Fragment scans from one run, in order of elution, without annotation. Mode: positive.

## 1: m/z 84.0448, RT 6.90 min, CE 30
strong (>30%): 84.045
medium (5-30%): 56.050
weak (<5%): 71.952 55.055

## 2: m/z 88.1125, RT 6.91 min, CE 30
strong (>30%): 70.066
medium (5-30%): 72.999
weak (<5%): 72.045 69.071 68.050 56.051

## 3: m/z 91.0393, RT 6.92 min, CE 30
strong (>30%): 72.082
medium (5-30%): 77.041 73.085 65.039 59.031

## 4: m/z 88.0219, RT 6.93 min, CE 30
strong (>30%): 70.066
medium (5-30%): 72.999
weak (<5%): 69.071 68.050 56.050

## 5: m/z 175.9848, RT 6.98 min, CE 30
strong (>30%): 130.033 114.957 88.022
medium (5-30%): 161.969 143.959 132.967 131.036 117.980 116.972 115.964
weak (<5%): 161.009 149.023 134.097 133.975 98.960 94.066 89.026 86.006 84.961 74.938

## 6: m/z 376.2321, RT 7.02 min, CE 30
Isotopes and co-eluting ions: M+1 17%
strong (>30%): 365.387 169.087 142.182 122.121 88.076 58.066

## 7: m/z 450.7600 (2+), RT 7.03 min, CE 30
strong (>30%): 129.102 86.097 72.082
medium (5-30%): 867.755 801.435 710.935 600.172 573.328 460.250 346.211 341.219 299.174 275.171 228.135 215.103 200.139 199.181 187.108 169.098 162.967 143.835 136.076 130.050 97.065 84.081 71.796 71.086 63.573

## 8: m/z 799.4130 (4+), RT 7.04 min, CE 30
strong (>30%): 965.522 732.424 731.412 703.432 668.869 618.340 400.143
medium (5-30%): 1336.710 1095.570 1094.573 1070.522 942.468 930.966 930.482 929.971 841.410 815.960 669.362 660.354 599.280 548.295 547.796 528.247 483.274 312.192 263.085 253.091 235.118

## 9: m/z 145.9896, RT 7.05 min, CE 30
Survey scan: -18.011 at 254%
strong (>30%): 102.082 101.215 71.312 65.790

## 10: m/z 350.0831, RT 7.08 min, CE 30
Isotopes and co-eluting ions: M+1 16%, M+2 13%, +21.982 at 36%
strong (>30%): 233.043 216.015 215.030 130.033 76.023
medium (5-30%): 261.034 244.075 234.045 193.065 188.019 172.210 169.085 159.055 143.993 115.075 112.022 94.888 90.056 55.951 51.909

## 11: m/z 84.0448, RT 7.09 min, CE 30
strong (>30%): 84.045
medium (5-30%): 56.050
weak (<5%): 71.952 68.025 67.055 57.035 55.055

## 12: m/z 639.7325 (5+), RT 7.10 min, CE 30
strong (>30%): 1759.299 942.468 817.399 774.380 732.427 731.432 703.426 669.378 618.340 613.325 605.308 604.814 528.247 475.185 400.145 235.118 229.144
medium (5-30%): 391.871 259.564 253.091 231.125

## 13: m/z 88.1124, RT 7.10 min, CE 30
strong (>30%): 70.066
medium (5-30%): 72.999
weak (<5%): 72.045 71.069 69.071 68.050 56.050

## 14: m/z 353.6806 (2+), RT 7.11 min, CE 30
strong (>30%): 245.113 170.061 159.091 70.066
medium (5-30%): 374.868 346.052 302.150 281.356 246.117 230.095 201.866 196.497 171.062 148.060 144.080 132.082 129.102 97.735 84.081 69.861 58.066
weak (<5%): 83.309 66.675 61.135

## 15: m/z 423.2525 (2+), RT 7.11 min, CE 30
strong (>30%): 671.403 600.353 423.252 418.220 300.686 244.144 218.151 147.113 130.086 129.102 84.081 70.066
medium (5-30%): 700.393 699.392 628.348 609.369 601.359 419.226 390.228 304.178 287.146 258.142 236.540 120.081 112.050 105.094 72.129 60.131

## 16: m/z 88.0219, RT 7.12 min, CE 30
strong (>30%): 70.066
medium (5-30%): 72.999 69.071
weak (<5%): 68.050 56.050

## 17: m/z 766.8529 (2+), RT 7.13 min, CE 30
strong (>30%): 1301.571 1273.578 1173.523 1116.519 944.459 829.417 717.345 716.346 232.128 217.136 133.060
medium (5-30%): 1302.587 1274.581 1174.503 1117.509 1002.460 1001.467 945.456 830.431 686.304 601.317 557.743 472.729 401.225 288.081 215.103 186.087 173.055

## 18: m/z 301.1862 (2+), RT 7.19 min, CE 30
strong (>30%): 359.239 246.157 197.128 86.097
medium (5-30%): 360.242 288.201 272.857 271.180 254.846 228.144 215.138 211.119 198.132 189.124 185.128 157.134 129.066 117.074 112.087 89.061 85.102 84.045 75.027 71.086 70.066 69.071 61.011 57.071

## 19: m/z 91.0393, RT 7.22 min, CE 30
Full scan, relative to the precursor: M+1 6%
strong (>30%): 72.082 59.031
medium (5-30%): 77.042 73.047 52.949

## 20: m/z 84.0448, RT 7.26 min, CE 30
strong (>30%): 84.045
medium (5-30%): 56.050
weak (<5%): 71.952 55.055

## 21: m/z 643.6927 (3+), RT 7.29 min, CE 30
strong (>30%): 1347.764 1162.607 1049.509 245.186 225.100 186.124
medium (5-30%): 1406.792 1294.668 1293.741 1258.634 1067.969 829.977 600.660 499.322 477.898 332.167 201.437 197.102 164.171

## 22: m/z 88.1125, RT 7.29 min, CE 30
strong (>30%): 70.066
medium (5-30%): 72.999
weak (<5%): 72.045 71.069 69.071 60.082 56.050

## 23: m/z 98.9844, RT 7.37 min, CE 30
strong (>30%): 98.985
weak (<5%): 83.086 81.071 71.050 70.066 69.034 58.066 56.050 55.055

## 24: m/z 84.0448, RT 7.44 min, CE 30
strong (>30%): 84.045
medium (5-30%): 56.050 55.055
weak (<5%): 71.952 56.966 50.079

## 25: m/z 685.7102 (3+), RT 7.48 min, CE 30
strong (>30%): 912.995 912.496 911.998 797.457
medium (5-30%): 1598.019 1512.767 913.490 903.491 854.477 846.947 798.923 798.452 797.960 783.452 742.437 741.938 733.425 628.363 599.447 571.821 571.354 570.849 494.959 455.188 438.162 201.123 199.181 153.272

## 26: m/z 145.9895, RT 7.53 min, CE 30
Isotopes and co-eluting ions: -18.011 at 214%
strong (>30%): 129.054 125.012 118.968 118.066

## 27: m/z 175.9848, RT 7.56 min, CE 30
strong (>30%): 130.033 114.957 88.022
medium (5-30%): 161.969 143.959 132.967 131.036 117.980 116.973 115.964 84.960
weak (<5%): 161.009 158.061 134.097 133.975 113.964 98.961 94.066 92.949 89.025 86.007 74.938 72.938

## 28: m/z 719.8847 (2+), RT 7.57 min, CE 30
strong (>30%): 1226.628 1124.649 1123.669 798.416 288.118 213.089 185.164
medium (5-30%): 1376.514 1227.584 1152.633 1151.631 1112.549 1052.580 1011.491 939.484 897.468 799.415 643.650 543.108 362.025 323.746 315.164 289.123 253.489 234.701 216.096 168.550

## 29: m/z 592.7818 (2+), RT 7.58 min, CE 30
strong (>30%): 243.109 136.062 133.060 129.102 120.081 101.072 84.045
medium (5-30%): 906.434 820.645 759.356 614.090 560.917 526.226 464.893 407.854 371.226 315.164 261.118 258.146 244.093 240.135 227.329 227.066 205.098 187.072 177.102 102.055 87.056

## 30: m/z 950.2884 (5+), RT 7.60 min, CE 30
strong (>30%): 1466.267 1445.715 1444.727 1101.576 1094.812 1094.572 977.523 950.281 722.875 403.228
medium (5-30%): 1465.798 1446.759 1369.711 1360.709 1298.649 1170.609 1101.920 1042.503 1031.865 1031.525 1003.509 946.512 916.370 826.428 819.681 819.442 723.371 355.159

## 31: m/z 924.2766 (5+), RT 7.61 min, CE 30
strong (>30%): 1318.681 1317.679 1316.684 1062.561
medium (5-30%): 1466.265 1171.606 1170.622 1101.232 1062.823 1062.299 1062.099 1042.507 1032.184 1025.860 977.846 977.527 924.268 916.376 907.470 826.427 819.687 819.442 819.175 798.405 797.917 773.910 659.341 658.846

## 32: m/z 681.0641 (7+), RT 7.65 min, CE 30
strong (>30%): 932.369 778.154 723.370 722.859 643.309 641.318 627.348 585.255
medium (5-30%): 3603.458 3285.057 2977.878 1003.514 901.126 885.802 788.446 785.410 758.403 723.874 714.345 685.362 661.547 659.149 658.956 625.296 611.113 585.806 386.209 355.160

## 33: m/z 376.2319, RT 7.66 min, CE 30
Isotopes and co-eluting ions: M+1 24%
strong (>30%): 327.126 297.926 243.087 170.128 169.087 91.870 88.076

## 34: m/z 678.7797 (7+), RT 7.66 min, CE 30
strong (>30%): 774.400 723.874 723.372 722.876 714.363 656.365 585.249
medium (5-30%): 916.377 901.819 901.459 789.371 787.335 786.434 785.410 773.910 716.287 685.855 685.361 656.157 655.743 650.346 649.843 643.309 635.519 586.250 442.235 403.229 355.160

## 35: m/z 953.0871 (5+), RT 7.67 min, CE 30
strong (>30%): 1446.700 1445.715 1444.729 1369.703 1298.665 1281.664 1170.605 1106.898 1106.586 1098.568 1098.326 1042.508 1031.202 1025.515 1003.506 913.454 830.667 830.427 830.183 823.435 797.913 723.375 722.872 403.229 355.160
medium (5-30%): 1036.854 826.427 823.685

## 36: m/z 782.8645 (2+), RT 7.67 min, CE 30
strong (>30%): 1241.618 1171.529 1170.546 1142.567 1042.483 986.458 985.459 813.423 698.392 585.294 296.125 279.097 262.073 136.075
medium (5-30%): 1384.639 1269.632 1242.610 1172.558 1143.556 870.427 814.415 699.392 586.304 261.090 237.086 216.063 214.118 186.088

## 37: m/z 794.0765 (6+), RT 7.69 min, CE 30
strong (>30%): 1458.737 1239.618 1170.611 1042.501 916.349 803.396 774.399 773.902 730.882 730.382 729.871 685.358 656.365 649.841 585.242 355.161
medium (5-30%): 907.126 901.484 835.444 834.933 826.421 787.317 785.416 773.642 769.401 685.853 544.213 417.247

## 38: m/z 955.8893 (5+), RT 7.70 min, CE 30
strong (>30%): 1460.734 1459.733 1458.730 1444.736 1441.760 1370.717 1369.699 1298.636 1280.646 1171.606 1170.602 1107.600 1107.253 1106.891 1042.506 1017.522 982.860 830.922 830.668 823.679 803.396 802.171 730.383 729.867 585.255 417.245 373.171 355.159

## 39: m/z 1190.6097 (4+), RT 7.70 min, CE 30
strong (>30%): 1669.845 1668.894 1466.790 1466.262 1465.789 1464.774 1464.408 1464.083 1463.765 1463.446 1460.746 1459.735 1458.730 1369.714 1360.722 1351.714 1298.652 1170.611 1101.886 1101.583 1042.507 1031.516 1025.851 585.250 417.247 355.160
medium (5-30%): 1361.718 1280.641

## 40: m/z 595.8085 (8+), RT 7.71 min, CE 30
strong (>30%): 3051.341 2713.461 1553.587 785.410 763.420 713.368 704.861 656.365 632.325 628.377 615.724 592.588 586.250 585.255 442.226 417.247
medium (5-30%): 729.877 636.295 615.927 541.288 426.826 424.220 340.199

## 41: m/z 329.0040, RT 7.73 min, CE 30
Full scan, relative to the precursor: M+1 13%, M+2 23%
strong (>30%): 98.985
medium (5-30%): 174.993 93.037 91.058 75.027 71.086
weak (<5%): 283.178 176.990 131.088 117.074 111.117 105.074 103.058 97.102 88.076 85.102 77.042 73.047 61.011 59.032 57.071

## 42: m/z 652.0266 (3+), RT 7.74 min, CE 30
strong (>30%): 685.409 684.897
medium (5-30%): 991.236 912.495 797.960 741.957 733.444 685.907 649.419 628.856 628.363 571.821 570.850 459.857 451.035 438.162 248.738 247.127

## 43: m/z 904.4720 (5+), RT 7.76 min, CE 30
strong (>30%): 1359.712 1358.716 1042.290 1042.067 1041.812 1041.556 1033.535 1032.527 886.368 689.356 680.366 679.861
medium (5-30%): 1360.714 1202.629 1174.998 1174.631 1174.311 1150.953 1150.630 1042.545 1041.301 1037.551 901.664 901.484 901.279 802.444 560.310 530.193

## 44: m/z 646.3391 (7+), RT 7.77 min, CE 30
strong (>30%): 1359.717 1358.719 1033.534 1032.527 904.491 903.488 887.366 886.369 802.445 773.316 757.314 689.358 680.869 680.368 679.862 580.819 569.259 560.310 530.196
medium (5-30%): 1160.623 1014.516 844.449 843.959 690.370 671.367 581.330 570.257 327.204

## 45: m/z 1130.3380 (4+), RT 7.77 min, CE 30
strong (>30%): 1389.388 1389.045 1388.750 1388.406 1359.712 1358.716
medium (5-30%): 1403.742 1403.242 1402.748 1389.732 1388.063 1387.286 1383.074 1382.732 1360.711 1330.700 1318.358 1318.041 1317.723 1274.708 1274.363 1274.017 1266.675 1266.173 1202.634 1054.878 1032.526 679.861

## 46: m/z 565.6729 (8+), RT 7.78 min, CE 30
strong (>30%): 1358.715 1033.532 1032.527 903.486 802.443 689.359 680.367 679.862 569.259 560.309
medium (5-30%): 1359.718 1161.629 1160.609 904.496 845.444 844.447 773.312 690.353 680.870 671.351 670.856 631.344 581.323 580.819 570.265 530.195 432.251 327.205

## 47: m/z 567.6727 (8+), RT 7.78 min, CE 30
strong (>30%): 1358.717 1033.538 1032.535 904.496 903.491 802.448 690.375 689.357 680.363 679.863 671.353 580.822 569.262 560.312 453.580
medium (5-30%): 1359.715 1160.616 854.477 844.451 789.308 680.874 603.251 581.327 546.194 516.772 482.188 432.255 360.125

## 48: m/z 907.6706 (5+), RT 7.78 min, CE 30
strong (>30%): 1359.721 1358.718 1150.630 1046.291 1046.067 1045.810 1045.553 1033.530 1032.528 904.470 903.499 902.354 895.075 802.440 689.360 680.369 679.861
medium (5-30%): 1360.708 1174.648 1174.328 1046.548 1030.048 1029.797 1029.547 907.677 895.482 895.279 560.308

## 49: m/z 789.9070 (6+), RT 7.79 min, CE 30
strong (>30%): 1119.583 905.421 886.371 788.401 787.897
medium (5-30%): 1575.842 1574.833 1249.618 1248.612 1120.576 1018.511 952.505 952.005 935.505 935.266 934.992 930.508 917.506 917.266 906.425 895.477 887.366 776.385 773.315 688.861 569.259 530.196 519.288

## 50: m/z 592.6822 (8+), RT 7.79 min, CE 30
strong (>30%): 1248.607 1119.545 905.424 788.905 788.401 787.898 776.383 688.857 569.259 519.287
medium (5-30%): 1575.831 1120.580 1018.516 951.998 906.425 789.408 779.907 778.891 777.393 773.311 739.884 689.355 648.335 570.266 530.195 525.935 525.607 391.197

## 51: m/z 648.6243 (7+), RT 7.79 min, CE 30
strong (>30%): 1358.723 1033.533 1032.530 904.496 903.497 902.352 802.441 689.360 680.368 679.861 569.257 560.322
medium (5-30%): 1359.692 1160.616 844.467 789.305 773.318 690.357 680.867 671.365 660.273 603.251 581.324 580.822 546.192 432.255 419.682 327.204

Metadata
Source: Homo sapiens
Acquired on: Agilent 6545 QTOF
Genotype: KDM2B knockdown (shKDM2B)
Strain: MDA-MB-231
Extract: 80% methanol
Material: breast cancer cells
This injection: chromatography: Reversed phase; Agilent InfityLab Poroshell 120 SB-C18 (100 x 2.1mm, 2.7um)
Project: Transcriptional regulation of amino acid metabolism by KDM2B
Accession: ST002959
